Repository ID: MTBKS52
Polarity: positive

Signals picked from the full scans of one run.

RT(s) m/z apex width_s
1060 534.501 5.7e1 2
1060 673.884 5.6e1 8
1060 601.536 5.3e1 8
1060 720.715 5.2e1 7
1060 625.636 4.5e1 8
1060 555.556 4.5e1 4
1060 583.596 4.0e1 6
1060 571.490 3.2e1 4
1060 839.816 2.0e1 7
1060 584.487 1.9e1 4
1061 637.621 7.8e1 8
1061 663.644 7.3e1 6
1061 469.919 5.1e1 11
1061 496.484 3.5e1 3
1061 685.612 4.9e1 4
1061 698.634 4.8e1 10
1061 605.890 3.6e1 4
1061 741.868 3.6e1 6
1061 1178.763 3.2e1 6
1061 1278.704 1.9e1 3
1061 501.401 1.6e1 7
1062 718.705 6.4e1 8
1062 611.618 5.9e1 9
1062 726.676 3.7e1 8
1062 877.829 3.7e1 8
1062 494.474 3.6e1 4
1062 722.593 3.2e1 5
1062 787.807 3.0e1 4
1062 768.702 2.9e1 3
1062 743.697 2.3e1 3
1062 803.795 2.2e1 3
1062 599.641 1.9e1 3
1062 598.828 1.6e1 5
1062 642.587 6.7e1 5
1062 512.513 5.7e1 6
1062 694.484 4.1e1 8
1062 809.830 3.9e1 4
1062 401.934 3.4e1 6
1062 509.476 3.0e1 8
1062 556.475 2.5e1 5
1062 739.681 2.4e1 6
1063 645.594 7.5e1 6
1063 512.506 5.5e1 6
1063 643.593 5.2e1 4
1063 413.266 4.2e1 3
1063 585.497 4.0e1 3
1063 545.476 3.9e1 5
1063 498.492 3.6e1 7
1063 628.568 7.3e1 7
1063 656.600 7.3e1 16
1063 657.592 6.7e1 7
1063 526.523 6.5e1 11
1063 615.557 6.2e1 4
1063 565.547 6.2e1 8
1063 730.694 5.8e1 6
1063 541.532 5.4e1 9
1063 877.819 3.4e1 4
1063 533.472 3.2e1 4
1063 517.438 2.4e1 3
1064 687.632 5.2e1 5
1064 701.663 5.1e1 6
1064 695.709 3.5e1 4
1064 129.987 3.3e1 21
1064 482.470 3.2e1 4
1064 684.625 7.2e1 4
1064 577.539 6.8e1 10
1064 706.716 6.0e1 4
1064 553.536 5.4e1 4
1064 599.526 5.4e1 3
1064 469.910 4.1e1 5
1064 506.465 3.6e1 7
1064 518.467 3.4e1 4
1064 1081.824 1.6e1 5
1065 574.526 7.7e1 8
1065 631.587 7.4e1 6
1065 704.698 6.8e1 5
1065 698.648 6.5e1 4
1065 702.674 6.5e1 10
1065 522.498 6.2e1 6
1065 703.669 5.8e1 4
1065 551.529 5.3e1 7
1065 559.485 4.4e1 4
1065 494.465 3.8e1 4
1065 609.607 7.7e1 11
1065 265.963 7.7e1 4
1065 560.514 7.5e1 4
1065 575.521 7.4e1 4
1065 628.579 6.6e1 5
1065 539.536 6.2e1 3
1065 677.654 6.1e1 6
1065 598.600 5.9e1 5
1065 657.604 5.8e1 3
1065 673.625 5.7e1 5
1065 716.686 5.6e1 6
1065 546.494 5.1e1 8
1065 157.083 4.7e1 4
1065 494.460 3.8e1 4
1065 542.564 3.3e1 4
1065 743.501 1.9e1 3
1066 647.614 7.6e1 14
1066 617.567 7.5e1 5
1066 567.555 7.3e1 5
1066 670.613 7.0e1 14
1066 642.582 6.4e1 3
1066 534.492 6.3e1 6
1066 629.573 5.8e1 7
1066 721.587 4.4e1 3
1066 406.333 3.9e1 6
1066 511.495 3.7e1 5
1066 523.490 3.6e1 10
1066 504.446 2.6e1 4
1067 563.529 6.8e1 10
1067 558.491 4.3e1 7
1067 739.648 2.9e1 3
1067 487.377 2.5e1 4
1067 338.342 1.9e1 2
1067 475.393 1.4e1 4
1067 645.604 7.6e1 5
1067 700.667 6.6e1 6
1067 643.583 6.1e1 3
1067 715.646 3.7e1 5
1068 527.841 6.6e1 5
1068 651.657 7.1e1 5
1068 527.851 6.2e1 4
1069 284.910 7.2e1 3
1070 140.956 7.2e1 4
1070 422.792 6.0e1 4
1070 178.989 5.0e1 5
1070 109.965 4.6e1 3
1070 769.539 1.4e1 4
1070 165.984 6.7e1 4
1070 126.963 5.3e1 4
1070 246.868 4.9e1 5
1070 359.807 3.1e1 5
1070 396.753 2.5e1 6
1071 358.811 6.9e1 6
1071 420.783 5.4e1 4
1071 520.722 4.6e1 3
1071 286.888 4.1e1 4
1071 328.890 2.6e1 4
1071 187.957 2.5e1 5
1071 446.708 2.5e1 4
1072 239.891 7.5e1 4
1072 169.975 6.3e1 6
1072 556.683 1.3e1 3
1072 447.712 2.0e1 3
1072 139.468 1.6e1 4
1073 109.021 1.7e1 13
1073 133.927 6.1e1 3
1073 174.954 5.5e1 5
1073 293.855 5.2e1 3
1073 217.862 2.0e1 4
1074 129.953 3.7e1 4
1074 133.929 3.3e1 5
1074 175.951 3.0e1 3
1075 112.957 6.6e1 9
1075 117.937 2.8e1 9
1075 169.979 6.8e1 5
1075 304.890 3.5e1 3
1075 145.927 3.1e1 4
1075 301.888 2.2e1 4
1075 138.969 2.0e1 5
1076 142.963 6.8e1 11
1076 171.991 6.5e1 16
1076 287.885 5.3e1 4
1076 139.965 5.3e1 3
1076 110.520 3.4e1 10
1076 363.786 2.6e1 8
1076 260.871 2.4e1 4
1076 122.965 1.5e1 6
1076 136.456 1.1e1 3
1076 572.682 2.0e1 6
1076 486.803 1.8e1 5
1076 148.468 1.3e1 7
1077 163.986 2.5e1 3
1077 617.648 1.4e1 4
1077 455.768 3.1e1 11
1077 151.948 1.8e1 9
1077 127.455 1.6e1 8
1078 147.968 7.6e1 13
1078 125.469 2.4e1 11
1078 153.945 1.6e1 4
1078 105.953 1.1e1 4
1078 146.978 2.6e1 8
1078 238.936 1.4e1 5
1079 338.841 6.5e1 12
1079 185.958 4.8e1 5
1079 387.823 2.7e1 3
1079 502.757 2.0e1 5
1079 306.873 1.9e1 4
1079 173.953 1.6e1 5
1079 241.389 1.2e1 4
1079 578.664 2.4e1 7
1079 136.457 1.6e1 2
1079 611.646 1.2e1 5
1079 472.765 1.1e1 5
1080 305.867 5.3e1 4
1080 386.829 5.0e1 10
1080 309.837 3.4e1 4
1080 568.677 1.2e1 4
1080 165.448 4.9e1 7
1080 223.909 2.7e1 4
1080 506.730 1.7e1 6
1080 402.830 1.5e1 3
1080 230.884 1.4e1 5
1080 327.842 1.3e1 4
1080 285.892 1.2e1 6
1081 307.847 2.1e1 4
1081 310.846 5.8e1 10
1081 350.862 2.9e1 4
1081 153.941 1.8e1 3
1082 206.429 1.3e1 3
1082 174.456 1.3e1 2
1082 263.859 2.3e1 6
1082 131.968 2.1e1 4
1082 537.700 1.8e1 4
1082 494.710 1.2e1 4
1083 145.929 3.0e1 8
1083 301.841 1.4e1 4
1083 300.883 2.0e1 3
1083 195.919 1.9e1 3
1083 504.754 1.5e1 5
1083 431.727 1.3e1 5
1083 166.444 1.3e1 7
1084 414.749 5.7e1 5
1084 165.445 4.4e1 11
1084 408.774 2.9e1 6
1084 153.948 2.1e1 2
1084 134.470 1.3e1 2
1084 139.965 7.3e1 18
1084 303.882 3.1e1 3
1085 159.966 7.1e1 15
1085 145.934 3.7e1 11
1085 131.932 1.2e1 6
1085 142.965 7.7e1 6
1085 144.936 2.6e1 4
1086 363.791 2.8e1 4
1086 414.741 5.4e1 3
1086 117.935 2.9e1 10
1086 363.787 2.2e1 4
1086 223.919 1.5e1 5
1087 293.845 6.8e1 14
1087 143.957 3.8e1 8
1087 131.968 2.3e1 4
1087 304.891 2.1e1 6
1088 142.961 6.6e1 7
1088 414.741 5.4e1 3
1088 259.882 3.0e1 9
1088 244.865 2.3e1 3
1088 115.965 4.9e1 15
1089 108.960 1.2e1 3
1089 507.729 1.1e1 6
1089 287.891 5.0e1 9
1089 410.773 2.9e1 6
1089 149.954 2.6e1 6
1089 144.982 2.1e1 8
1089 386.826 2.1e1 3
1090 186.955 7.2e1 10
1090 115.970 3.5e1 8
1090 217.863 1.3e1 4
1091 171.994 2.4e1 5
1091 415.749 1.9e1 4
1091 244.871 1.9e1 3
1091 112.018 1.7e1 4
1091 234.947 6.4e1 3
1091 414.742 3.6e1 7
1091 117.939 3.4e1 4
1091 131.929 1.4e1 6
1091 136.460 1.3e1 8
1091 416.759 1.1e1 4
1092 310.848 3.8e1 5
1092 210.920 1.8e1 3
1093 159.967 5.1e1 7
1094 143.960 4.5e1 14
1094 263.863 3.0e1 7
1094 153.944 1.3e1 4
1094 303.887 2.1e1 4
1095 131.973 1.7e1 6
1095 338.839 4.0e1 12
1095 304.890 1.6e1 5
1095 140.955 1.5e1 5
1096 408.784 2.2e1 9
1096 108.965 1.1e1 10
1096 310.844 2.8e1 11
1096 153.939 1.1e1 4
1097 234.942 3.2e1 6
1097 145.929 3.2e1 3
1098 142.961 5.0e1 14
1099 258.886 7.3e1 13
1099 111.021 1.6e1 6
1101 246.865 4.8e1 7
1101 263.867 2.7e1 10
1102 186.956 4.2e1 17
1102 114.969 3.4e1 7
1102 408.778 1.9e1 6
1102 236.939 1.4e1 6
1102 118.940 2.6e1 8
1103 246.858 4.1e1 5
1104 135.947 1.3e1 5
1107 338.845 2.4e1 3
1107 139.964 5.5e1 13
1107 117.934 2.9e1 19
1107 234.946 2.1e1 6
1108 118.943 3.7e1 5
1108 115.963 1.7e1 8
1108 114.964 2.6e1 8
1109 408.786 1.3e1 4
1109 276.892 1.1e1 4
1109 236.948 1.3e1 6
1110 235.867 1.1e1 5
1112 159.969 3.4e1 2
1112 139.961 3.1e1 8
1112 114.968 2.6e1 4
1114 142.959 3.4e1 14
1116 246.865 2.3e1 8
1116 112.959 1.4e1 6
1116 107.951 1.4e1 6
1116 130.964 7.1e1 5
1116 259.882 1.5e1 9
1117 241.876 1.7e1 4
1118 143.960 3.8e1 23
1119 114.968 1.7e1 8
1120 145.931 3.7e1 13
1121 115.972 1.3e1 5
1122 117.934 3.2e1 7
1122 111.969 1.6e1 4
1123 100.933 1.9e1 7
1123 107.951 1.4e1 7
1124 100.927 1.3e1 4
1125 186.957 3.6e1 5
1126 135.945 2.6e1 12
1126 159.966 2.0e1 7
1127 146.936 1.9e1 7
1130 158.961 7.6e1 7
1131 117.936 3.3e1 3
1133 117.931 3.2e1 5
1133 159.968 2.0e1 5
1133 186.956 2.9e1 7
1133 159.963 1.6e1 5
1133 182.967 1.6e1 4
1134 100.929 1.1e1 4
1136 258.882 2.5e1 6
1137 100.935 1.2e1 4
1138 158.961 7.1e1 26
1138 145.935 4.9e1 9
1138 263.869 1.4e1 6
1139 262.864 1.5e1 5
1141 118.942 4.8e1 57
1141 117.938 3.4e1 6
1141 135.947 2.9e1 4
1141 112.957 1.4e1 3
1141 143.959 3.5e1 14
1143 139.962 2.0e1 6
1143 193.922 1.2e1 3
1145 159.966 1.2e1 4
1145 100.932 1.7e1 10
1146 130.963 3.7e1 5
1146 135.946 3.0e1 11
1146 163.945 1.4e1 4
1149 128.951 4.5e1 20
1149 117.937 3.9e1 4
1151 143.955 3.0e1 6
1151 186.956 2.8e1 8
1151 408.784 1.3e1 3
1154 117.935 3.7e1 12
1154 241.883 1.2e1 3
1156 139.959 1.6e1 4
1157 100.931 1.6e1 4
1158 142.965 1.7e1 4
1158 159.968 1.7e1 5
1159 107.950 1.5e1 5
1160 135.946 3.0e1 4
1160 163.948 1.2e1 4
1161 145.930 3.0e1 3
1162 112.954 1.4e1 3
1163 158.959 5.9e1 4
1163 146.937 1.6e1 5
1163 139.962 1.5e1 6
